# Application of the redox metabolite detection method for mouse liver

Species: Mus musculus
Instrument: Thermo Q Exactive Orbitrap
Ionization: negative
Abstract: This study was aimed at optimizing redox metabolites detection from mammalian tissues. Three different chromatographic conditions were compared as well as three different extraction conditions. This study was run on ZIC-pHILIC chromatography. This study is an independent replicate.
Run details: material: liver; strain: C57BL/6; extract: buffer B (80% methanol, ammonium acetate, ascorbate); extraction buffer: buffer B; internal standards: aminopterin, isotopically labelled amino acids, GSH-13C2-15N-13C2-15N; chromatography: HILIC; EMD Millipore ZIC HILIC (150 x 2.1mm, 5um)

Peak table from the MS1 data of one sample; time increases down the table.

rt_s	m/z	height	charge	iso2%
421	327.180	2.5e4	-	-
421	275.169	2.4e4	-	-
421	321.211	2.4e4	-	-
421	397.227	2.3e4	-	-
421	120.057	2.2e4	-	-
421	113.036	2.2e4	-	-
421	295.228	2.2e4	-	-
421	381.232	2.1e4	-	-
421	136.052	2.1e4	-	-
421	146.036	2.1e4	-	-
423	96.977	9.8e4	-	-
423	366.080	9.7e4	-	-
423	298.914	4.2e4	-	-
423	182.536	3.5e4	-	-
423	350.870	2.3e4	-	-
424	320.896	3.9e4	-	-
424	180.989	2.6e4	-	-
424	141.056	2.6e4	-	-
424	260.929	2.3e4	-	-
424	166.957	2.1e4	-	-
426	156.943	8.9e4	-	-
426	122.086	7.3e4	-	-
426	294.904	4.7e4	-	-
426	220.936	3.3e4	-	-
426	83.014	3.3e4	-	-
426	234.158	3.0e4	-	-
426	112.999	2.5e4	-	-
426	165.997	2.5e4	-	-
426	86.025	2.4e4	-	-
426	164.955	2.4e4	-	-
427	162.960	9.4e4	-	-
427	125.900	3.4e4	-	-
427	276.932	3.2e4	-	-
427	194.940	3.0e4	-	-
427	103.004	2.6e4	-	-
427	255.089	2.5e4	-	-
427	207.012	2.4e4	-	-
427	170.997	2.4e4	-	-
427	162.093	2.1e4	-	-
429	206.950	9.5e4	-	-
429	217.035	6.8e4	-	-
429	184.968	4.1e4	-	-
429	262.907	3.4e4	-	-
429	131.071	2.9e4	-	-
429	139.938	2.6e4	-	-
429	139.015	2.1e4	-	-
430	204.913	9.5e4	-	-
430	139.076	2.2e4	-	-
432	282.084	1.1e5	-	-
432	96.977	1.0e5	-	-
432	410.564	4.8e4	-	-
432	806.136	4.5e4	1	-
432	302.055	4.3e4	-	-
432	173.958	3.9e4	-	-
432	291.053	3.2e4	-	-
432	93.001	2.9e4	-	-
432	184.938	2.6e4	-	-
432	94.030	2.6e4	-	-
432	828.117	2.6e4	-	-
432	84.991	2.2e4	-	-
433	188.939	1.3e5	-	-
433	328.879	2.7e4	-	-
435	304.981	7.3e4	-	-
435	208.993	1.4e5	-	-
435	222.915	7.6e4	-	-
435	254.698	7.2e4	-	-
435	286.970	5.5e4	-	-
435	207.997	3.8e4	-	-
435	166.023	3.3e4	-	-
435	455.098	3.0e4	-	-
435	163.077	2.3e4	-	-
435	159.103	2.1e4	-	-
435	149.061	2.1e4	-	-
436	145.014	4.2e4	-	-
436	220.035	3.8e4	-	-
436	195.051	3.5e4	-	-
436	153.092	3.1e4	-	-
436	130.051	2.4e4	-	-
436	303.985	2.2e4	-	-
436	126.056	2.1e4	-	-
438	279.036	2.0e4	-	-
438	218.035	1.2e5	-	-
438	179.056	5.6e4	-	-
438	277.057	2.4e4	-	-
438	167.058	2.1e4	-	-
439	253.002	4.1e4	-	-
439	125.900	3.9e4	-	-
439	149.046	2.6e4	-	-
439	126.020	2.6e4	-	-
439	278.985	2.5e4	-	-
439	189.997	2.5e4	-	-
439	141.019	2.5e4	-	-
439	240.015	2.1e4	-	-
439	123.009	2.1e4	-	-
439	350.073	2.0e4	-	-
441	220.936	3.6e4	-	-
441	245.030	2.0e4	-	-
441	94.978	2.0e4	-	-
442	265.074	8.4e4	-	-
442	94.993	3.3e4	-	-
